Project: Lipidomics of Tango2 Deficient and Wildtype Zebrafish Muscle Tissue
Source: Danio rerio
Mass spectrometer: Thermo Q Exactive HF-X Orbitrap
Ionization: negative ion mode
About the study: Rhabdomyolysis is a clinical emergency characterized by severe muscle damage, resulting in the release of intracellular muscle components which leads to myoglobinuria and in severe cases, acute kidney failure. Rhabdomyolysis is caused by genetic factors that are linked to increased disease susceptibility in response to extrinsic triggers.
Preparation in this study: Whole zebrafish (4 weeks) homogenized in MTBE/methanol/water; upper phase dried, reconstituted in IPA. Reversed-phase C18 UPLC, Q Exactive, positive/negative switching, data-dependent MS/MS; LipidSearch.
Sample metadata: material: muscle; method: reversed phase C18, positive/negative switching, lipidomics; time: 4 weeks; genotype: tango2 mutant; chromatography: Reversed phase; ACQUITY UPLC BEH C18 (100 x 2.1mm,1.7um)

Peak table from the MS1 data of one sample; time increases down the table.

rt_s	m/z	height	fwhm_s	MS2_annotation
741	880.6679	9.1e6	7
741	890.6968	4.8e6	7
741	934.6690	3.8e6	5
741	664.6270	2.7e6	8
741	907.6871	2.6e6	7
741	788.6198	2.5e6	7
742	944.6896	4.9e6	5
742	833.6782	3.6e6	7	SM 40:0;O2, C45H93N2O6P [M+HCOO]-
744	637.5909	4.1e6	8
744	773.6571	3.5e6	7
744	800.6681	3.3e6	12
745	668.6218	4.2e6	7
746	845.6786	3.1e7	7	SM 41:1;O2, C46H93N2O6P [M+HCOO]-
746	785.6569	3.0e7	7
746	918.6741	7.9e6	7
749	652.5909	3.1e6	8
749	606.5854	2.9e6	8	C39H77NO3 [M-H]-
750	678.6426	3.6e6	7
752	756.5939	2.5e6	7
753	914.6887	1.6e7	7	C50H96NO8P [M+HCOO]-
753	854.6675	6.3e6	7
753	717.7149	4.3e6	8
753	747.7266	2.4e6	8
755	796.6700	3.1e6	7
755	842.6759	2.7e6	7
756	652.6270	7.7e6	7
756	698.6322	3.6e6	7
757	858.7073	1.6e7	7
757	888.6730	1.3e7	8
757	862.6582	6.7e6	13
757	894.6834	5.9e6	7
757	828.6519	5.0e6	8
759	885.7096	1.2e7	7	SM 44:2;O2, C49H97N2O6P [M+HCOO]-
759	904.7119	3.5e6	7
759	852.6985	2.6e6	5
760	825.6887	1.0e7	7
763	692.6220	2.0e7	5
763	826.6821	1.8e7	8
763	646.6165	1.6e7	5	C42H80NO3-
763	682.5935	5.4e6	5
763	872.6848	4.4e6	7
763	682.6376	3.0e6	7
763	864.6557	2.5e6	7
764	799.6726	2.9e7	7
764	859.6942	2.9e7	7	SM 42:1;O2, C47H95N2O6P [M+HCOO]-
764	849.6654	2.3e6	8
767	666.6065	1.4e7	5
767	620.6006	1.0e7	7
767	656.5779	4.4e6	5
767	745.4665	2.6e6	5
767	800.6214	2.2e6	8
771	810.6858	5.6e6	7
771	856.6913	3.8e6	7
771	846.6626	3.5e6	5
772	793.6592	9.2e6	5
772	666.6428	5.2e6	12
772	840.6967	4.4e6	7
772	712.6489	2.7e6	7
772	876.6736	2.7e6	7	PC 39:0, C47H94NO8P [M+HCOO]-
773	873.7104	3.3e6	13	SM 43:1;O2, C48H97N2O6P [M+HCOO]-
773	813.6891	3.0e6	13
773	902.6894	2.7e6	8
773	872.7233	2.4e6	7
775	946.7044	2.2e6	5
777	828.6967	2.7e6	7
777	668.6220	2.7e6	7
779	696.6534	2.3e6	8
783	680.6222	8.2e6	8
783	634.6165	6.6e6	7	C41H81NO3 [M-H]-
784	942.7197	5.0e6	7	PC 44:2, C52H100NO8P [M+HCOO]-
785	759.7619	4.3e6	8
788	916.7042	1.3e7	7	C50H98NO8P [M+HCOO]-
788	680.6581	6.9e6	5
788	856.6828	5.7e6	5
788	726.6646	3.2e6	7
788	890.6889	2.6e6	11
794	674.6478	3.7e6	7
794	854.7131	3.1e6	7
795	720.6535	5.0e6	7
795	887.7259	3.8e6	7	SM 44:1;O2, C49H99N2O6P [M+HCOO]-
795	827.7048	3.2e6	7
798	694.6379	1.4e7	7
798	648.6323	9.3e6	7
799	684.6086	3.0e6	7
814	801.8100	3.6e6	7
815	944.7353	3.3e6	8
831	1495.9675	2.7e6	28
831	1445.9518	2.5e6	25
835	219.8456	2.4e6	81
838	862.6880	5.1e6	8
839	843.8564	2.5e6	7
840	1447.9668	4.2e6	32
842	1497.9813	2.9e6	40
846	1474.9879	2.3e6	37
850	1473.9815	2.8e6	39
860	1449.9817	4.8e6	31
862	1475.9962	2.9e6	44
862	885.9028	2.5e6	8
880	1451.9959	3.7e6	48
885	927.9504	2.2e6	5
